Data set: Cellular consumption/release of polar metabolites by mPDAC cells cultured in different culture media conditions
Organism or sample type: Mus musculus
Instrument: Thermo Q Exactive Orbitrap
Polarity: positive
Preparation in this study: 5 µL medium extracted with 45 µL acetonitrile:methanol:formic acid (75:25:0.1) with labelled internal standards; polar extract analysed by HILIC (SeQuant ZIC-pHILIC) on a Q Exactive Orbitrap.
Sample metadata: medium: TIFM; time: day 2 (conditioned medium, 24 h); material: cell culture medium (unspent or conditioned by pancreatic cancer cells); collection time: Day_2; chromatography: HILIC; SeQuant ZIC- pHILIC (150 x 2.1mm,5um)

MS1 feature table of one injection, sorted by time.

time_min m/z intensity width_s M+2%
10.41 341.045 2.8e5 9 -
10.41 80.974 2.7e5 12 -
10.41 136.105 2.6e5 14 -
10.41 144.157 2.5e5 19 -
10.41 74.228 2.3e5 15 -
10.41 211.764 2.3e5 13 -
10.41 74.235 2.3e5 8 -
10.41 79.115 2.2e5 16 -
10.41 115.618 2.0e5 18 -
10.41 78.099 2.0e5 9 -
10.41 71.073 2.0e5 9 -
10.41 159.513 2.0e5 15 -
10.41 102.889 1.9e5 14 -
10.41 85.221 1.6e5 12 -
10.43 159.509 9.6e5 7 -
10.43 207.125 4.7e5 40 -
10.43 237.197 4.6e5 32 -
10.43 159.449 4.0e5 12 -
10.43 365.190 3.8e5 8 -
10.43 256.783 3.5e5 15 -
10.43 159.500 3.4e5 8 -
10.43 158.611 3.1e5 15 -
10.43 192.273 3.0e5 14 -
10.43 541.368 3.0e5 14 -
10.43 221.040 3.0e5 15 -
10.43 168.776 2.7e5 13 -
10.43 81.563 2.6e5 14 -
10.43 94.785 2.6e5 14 -
10.43 86.032 2.5e5 7 -
10.43 143.322 2.4e5 14 -
10.43 90.458 2.3e5 12 -
10.43 109.809 2.3e5 16 -
10.43 96.145 2.2e5 15 -
10.43 93.018 2.1e5 8 -
10.43 119.963 2.1e5 13 -
10.43 115.948 1.7e5 12 -
10.45 88.058 9.7e5 8 -
10.45 184.087 8.7e5 14 -
10.45 349.129 6.2e5 11 -
10.45 192.025 4.7e5 13 -
10.45 204.087 4.7e5 8 -
10.45 865.332 4.4e5 13 -
10.45 523.470 3.5e5 19 -
10.45 235.022 3.5e5 8 -
10.45 264.963 3.5e5 13 -
10.45 164.093 3.2e5 24 -
10.45 164.068 3.0e5 15 -
10.45 98.818 3.0e5 11 -
10.45 128.710 3.0e5 16 -
10.45 350.420 2.9e5 9 -
10.45 586.856 2.9e5 18 -
10.45 395.815 2.8e5 11 -
10.45 216.327 2.8e5 19 -
10.45 287.220 2.7e5 18 -
10.45 99.431 2.7e5 18 -
10.45 107.608 2.7e5 15 -
10.45 104.427 2.5e5 18 -
10.45 358.126 2.3e5 9 -
10.45 329.150 2.3e5 12 -
10.45 81.207 2.2e5 18 -
10.45 87.603 2.1e5 13 -
10.45 173.116 2.1e5 25 -
10.45 125.920 2.1e5 19 -
10.45 108.151 2.0e5 19 -
10.45 113.828 1.9e5 7 -
10.45 74.251 1.8e5 7 -
10.47 149.058 9.2e5 13 -
10.47 106.069 9.1e5 15 -
10.47 70.066 6.0e5 9 -
10.47 131.034 4.8e5 13 -
10.47 187.082 4.5e5 12 -
10.47 662.513 4.2e5 16 -
10.47 296.157 3.4e5 22 -
10.47 469.807 3.2e5 14 -
10.47 162.562 2.6e5 16 -
10.47 216.329 2.4e5 12 -
10.47 79.029 2.4e5 26 -
10.47 80.151 2.0e5 7 -
10.47 117.451 2.0e5 16 -
10.47 103.912 1.7e5 7 -
10.49 153.084 9.3e5 15 -
10.49 148.053 6.6e5 12 -
10.49 387.191 4.4e5 8 -
10.49 357.220 3.9e5 9 -
10.49 74.079 2.0e5 6 -
10.49 86.420 1.9e5 8 -
10.51 204.106 8.3e5 12 -
10.51 351.200 7.6e5 9 -
10.51 133.098 2.8e5 9 -
10.51 238.181 2.8e5 6 -
10.53 183.121 4.6e5 14 -
10.53 151.070 2.7e5 7 -
10.55 228.197 5.9e5 60 -
10.55 204.124 3.5e5 20 -
10.55 242.136 2.9e5 9 -
10.55 176.115 2.4e5 12 -
10.57 167.023 1.5e5 6 -
10.57 174.088 1.1e5 9 -
10.57 92.483 1.1e5 8 -
10.57 121.088 9.0e4 7 -
10.59 206.124 3.8e5 9 -
10.59 296.213 3.6e5 11 -
10.59 274.104 3.5e5 13 -
10.59 90.092 2.4e5 22 -
10.59 166.108 2.4e5 14 -
10.59 424.001 1.9e5 5 -
10.59 150.113 1.6e5 11 -
10.59 161.093 1.3e5 7 -
10.59 98.811 1.2e5 8 -
10.61 91.050 5.7e5 11 -
10.61 150.086 5.3e5 11 -
10.61 438.071 2.2e5 11 -
10.61 214.100 2.1e5 11 -
10.61 185.093 2.1e5 13 -
10.61 172.080 1.9e5 7 -
10.61 157.061 1.9e5 7 -
10.61 151.090 1.9e5 13 -
10.61 128.071 1.7e5 11 -
10.61 139.056 1.0e5 5 -
10.63 137.055 8.2e5 12 -
10.63 120.048 3.8e5 11 -
10.63 88.040 3.6e5 9 -
10.63 162.613 3.4e5 13 -
10.63 130.108 3.0e5 14 -
10.63 140.063 2.8e5 11 -
10.63 175.072 2.8e5 8 -
10.63 76.031 2.4e5 8 -
10.63 341.055 1.8e5 15 -
10.63 76.076 1.4e5 11 -
10.63 158.081 1.2e5 6 -
10.65 182.023 7.8e5 12 -
10.65 199.044 6.0e5 12 -
10.65 178.009 4.7e5 13 -
10.65 179.085 4.4e5 8 -
10.65 177.062 3.7e5 9 -
10.65 136.097 3.2e5 15 -
10.65 167.094 2.6e5 15 -
10.65 341.047 2.0e5 8 -
10.65 160.097 1.9e5 9 -
10.65 377.146 1.7e5 11 -
10.65 290.270 1.6e5 13 -
10.65 337.042 1.6e5 8 -
10.67 284.054 2.7e5 15 -
10.67 125.071 2.5e5 38 -
10.67 178.123 1.8e5 9 -
10.67 165.114 1.8e5 13 -
10.67 244.192 1.5e5 9 -
10.67 129.076 1.4e5 11 -
10.69 290.137 3.1e5 14 -
10.69 116.035 2.7e5 9 -
10.70 104.077 3.6e5 14 -
10.72 103.062 4.1e5 24 -
10.72 283.154 3.0e5 14 -
10.72 335.015 2.5e5 6 -
10.72 145.098 1.6e5 8 -
10.72 280.135 1.4e5 8 -
10.74 300.188 6.0e5 13 -
10.74 302.064 3.6e5 15 -
10.74 192.033 2.8e5 13 -
10.74 325.171 2.2e5 11 -
10.74 167.049 2.0e5 6 -
10.74 360.178 1.4e5 11 -
10.76 865.307 2.9e5 13 -
10.76 95.061 2.8e5 23 -
10.76 213.090 2.2e5 8 -
10.76 98.002 1.3e5 13 -
10.78 234.026 7.5e5 12 -
10.78 321.151 6.1e5 9 -
10.78 178.092 3.3e5 13 -
10.78 216.015 1.9e5 13 -
10.78 176.484 1.6e5 17 -
10.78 167.034 1.1e5 12 -
10.80 255.147 8.5e5 13 -
10.80 298.053 7.3e5 12 -
10.80 234.078 6.0e5 54 -
10.80 250.890 2.4e5 30 -
10.80 625.146 2.1e5 9 -
10.80 638.337 1.8e5 9 -
10.80 168.776 1.7e5 25 -
10.80 395.816 1.7e5 15 -
10.80 312.003 1.7e5 9 -
10.80 179.950 1.3e5 14 -
10.80 71.804 1.0e5 18 -
10.82 148.115 3.6e5 14 -
10.82 313.200 2.8e5 9 -
10.82 159.567 2.7e5 23 -
10.82 256.781 1.9e5 18 -
10.82 437.021 1.8e5 23 -
10.82 205.904 1.6e5 14 -
10.82 227.562 1.5e5 13 -
10.82 78.100 1.4e5 25 -
10.82 88.777 1.3e5 7 -
10.82 237.907 1.2e5 20 -
10.82 79.115 1.2e5 23 -
10.84 662.509 3.4e5 17 -
10.84 305.147 2.8e5 13 -
10.84 159.451 2.7e5 19 -
10.84 350.418 2.6e5 17 -
10.84 290.021 2.1e5 8 -
10.86 104.091 9.5e5 13 -
10.86 159.510 5.4e5 15 -
10.86 112.157 4.6e5 18 -
10.86 285.170 4.0e5 13 -
10.86 553.839 3.0e5 7 -
10.86 184.731 2.0e5 17 -
10.86 98.002 2.0e5 6 -
10.86 149.338 1.7e5 24 -
10.86 188.460 1.7e5 8 -
10.88 212.106 6.9e5 13 -
10.88 109.124 6.2e5 19 -
10.88 335.041 2.9e5 7 -
10.88 523.463 2.6e5 26 -
10.88 753.778 2.1e5 12 -
10.88 411.558 1.6e5 12 -
10.90 286.153 5.1e5 21 -
10.90 195.122 3.2e5 7 -
10.90 245.197 1.7e5 12 -
10.90 688.075 1.6e5 8 -
10.92 159.570 2.3e5 11 -
10.92 92.483 1.6e5 14 -
10.92 287.218 1.2e5 8 -
10.94 260.062 2.2e5 15 -
10.96 104.135 6.7e5 20 -
10.96 209.178 2.0e5 13 -
10.96 372.191 1.3e5 17 -
10.98 310.152 5.0e5 11 -
10.98 230.140 1.7e5 12 -
10.98 216.326 1.3e5 12 -
10.98 85.223 8.4e4 8 -
11.00 377.147 3.2e5 12 -
11.00 240.128 3.1e5 12 -
11.00 283.123 2.8e5 33 -
11.00 146.082 1.4e5 18 -
11.00 586.860 1.3e5 10 -
11.00 85.212 1.2e5 10 -
11.00 302.148 1.2e5 14 -
11.00 71.804 9.2e4 10 -
11.00 74.852 6.7e4 11 -
11.02 128.954 3.0e5 11 -
11.02 123.056 1.5e5 11 -
11.02 469.807 1.1e5 13 -
11.02 89.079 8.7e4 19 -
11.04 263.014 5.4e5 10 -
11.04 271.028 4.2e5 10 -
11.04 271.182 2.1e5 7 -
11.04 271.135 1.6e5 16 -
11.04 318.199 1.5e5 13 -
11.04 137.046 1.4e5 152 -
11.04 253.009 1.0e5 13 -
11.04 74.060 1.0e5 10 -
11.04 180.088 9.2e4 12 -
11.04 158.082 8.3e4 20 -
11.04 160.080 7.0e4 11 -
11.04 395.812 6.7e4 7 -
11.06 261.122 3.7e5 21 -
11.06 139.018 2.0e5 20 -
11.06 130.107 1.8e5 12 -
11.06 161.094 1.4e5 7 -
11.06 271.142 1.2e5 8 -
11.06 384.323 1.1e5 8 -
11.06 268.105 8.4e4 12 -
11.06 469.817 8.3e4 11 -
11.06 74.227 5.8e4 11 -
11.08 185.991 2.8e5 8 -
11.08 104.091 1.2e5 10 -
11.08 299.196 1.2e5 7 -
11.08 271.190 8.3e4 6 -
11.08 306.188 7.0e4 5 -
11.10 288.177 6.6e5 11 -
11.10 164.009 6.2e5 13 -
11.10 240.168 3.3e5 7 -
11.10 265.098 2.4e5 13 -
11.10 133.061 1.7e5 12 -
11.10 241.986 1.2e5 10 -
11.10 315.159 1.0e5 7 -
11.10 372.046 9.9e4 10 -
11.10 98.072 9.9e4 10 -
11.10 117.066 8.5e4 13 -
11.10 349.212 8.0e4 5 -
11.10 363.167 6.3e4 12 -
11.12 305.028 4.1e5 10 -
11.12 262.051 3.4e5 7 -
11.12 205.035 2.7e5 12 -
11.12 159.508 1.8e5 6 -
11.12 212.105 1.7e5 10 -
11.12 123.075 1.7e5 14 -
11.12 638.035 1.6e5 13 -
11.12 343.013 1.4e5 6 -
11.12 356.372 1.0e5 26 -
11.12 273.149 1.0e5 6 -
11.12 140.038 8.9e4 8 -
11.12 212.129 8.0e4 14 -
11.12 208.128 7.7e4 13 -
11.12 287.221 5.6e4 12 -
11.12 245.150 5.0e4 11 -
11.14 235.093 7.6e5 8 -
11.14 220.004 4.3e5 7 -
11.14 243.120 3.1e5 6 -
11.14 266.110 3.0e5 23 -
11.14 163.098 2.5e5 26 -
11.14 262.104 1.6e5 8 -
11.14 353.115 1.2e5 8 -
11.14 638.051 1.1e5 11 -
11.14 112.087 9.2e4 12 -
11.14 187.108 6.9e4 11 -
11.14 159.568 6.7e4 7 -
11.14 174.113 6.1e4 13 -
11.14 145.986 5.4e4 26 -
11.16 283.046 7.1e5 11 -
11.16 139.098 5.6e5 29 -
11.16 140.082 1.5e5 23 -
11.16 306.132 1.5e5 7 -
11.16 300.193 9.3e4 8 -
11.16 283.968 6.3e4 7 -
11.16 224.282 5.0e4 8 -
11.18 258.111 4.2e5 14 -
11.18 248.054 1.5e5 18 -
11.18 401.919 1.1e5 6 -
11.18 158.101 9.3e4 25 -
11.18 479.922 8.7e4 5 -
11.18 321.953 8.2e4 7 -
11.20 379.937 1.5e5 8 -
11.20 299.971 1.4e5 8 -
11.20 310.311 1.2e5 32 -
11.20 212.085 9.4e4 17 -
11.20 161.097 8.4e4 73 -
11.20 174.088 8.3e4 17 -
11.20 132.072 8.1e4 22 -
11.20 440.386 5.8e4 8 -
11.20 213.016 5.8e4 11 -
11.20 371.152 4.8e4 19 -
11.20 394.354 4.4e4 28 -
11.20 502.946 4.1e4 6 -
11.22 647.459 5.0e4 11 -
11.22 359.963 5.0e4 13 -
11.24 459.904 1.8e5 10 -
11.24 481.886 1.0e5 6 -
11.24 261.986 8.7e4 8 -
11.24 229.200 7.9e4 218 -
11.24 557.881 5.3e4 7 -
11.24 457.941 5.1e4 8 -
11.24 129.076 5.1e4 75 -
11.28 416.861 2.8e5 10 -
11.28 536.821 5.3e4 10 -
11.28 540.836 4.6e4 13 -
11.30 438.843 2.5e5 12 -
11.30 336.895 2.3e5 14 -
11.30 433.888 2.0e5 11 -
11.30 353.922 1.6e5 14 -
11.30 629.841 8.7e4 11 -
11.30 414.898 4.9e4 11 -
11.30 671.798 4.5e4 12 -
11.30 514.838 4.3e4 6 -
11.32 531.866 1.2e5 11 -
11.32 203.007 6.1e4 23 -
11.32 654.772 4.6e4 10 -
11.32 138.092 4.2e4 36 -
11.34 414.885 9.0e4 20 -
11.34 132.082 6.2e4 35 -
11.34 460.826 5.6e4 13 -
11.34 676.753 5.5e4 12 -
11.34 423.989 5.2e4 7 -
11.34 534.857 4.7e4 17 -
11.34 357.935 4.6e4 25 -
11.36 230.099 9.2e5 13 -
11.36 252.081 9.9e4 13 -
11.36 218.126 7.1e4 14 -
11.36 436.880 6.0e4 23 -
11.36 278.911 5.4e4 28 -
11.36 460.869 5.2e4 19 -
11.38 358.877 1.9e5 17 -
11.38 229.095 4.9e4 11 -
11.42 478.836 1.1e5 19 -
11.42 338.902 7.2e4 24 -
11.46 380.859 8.7e4 30 -
11.46 260.054 4.6e4 13 -
11.48 278.064 2.7e5 20 -
11.48 103.087 9.6e4 25 -
11.48 402.979 4.1e4 10 -
11.50 261.038 3.8e5 13 -
11.50 243.027 3.0e5 17 -
11.50 212.106 1.1e5 21 -
11.50 322.091 5.4e4 17 -
11.50 424.026 4.6e4 6 -
11.50 265.127 4.3e4 14 -
11.52 283.020 2.7e5 18 -
11.52 140.038 1.5e5 24 -
11.52 273.149 1.2e5 17 -
11.52 386.993 5.1e4 14 -
11.52 309.016 4.5e4 10 -
11.54 300.193 2.2e5 18 -
11.54 219.006 1.8e5 12 -
11.54 198.098 1.3e5 16 -
11.54 313.030 1.3e5 12 -
11.54 308.075 1.2e5 13 -
11.54 237.017 6.2e4 12 -
11.54 291.048 5.5e4 11 -
11.56 273.038 1.5e5 12 -
11.56 399.395 5.9e4 25 -
11.58 272.126 2.1e5 12 -
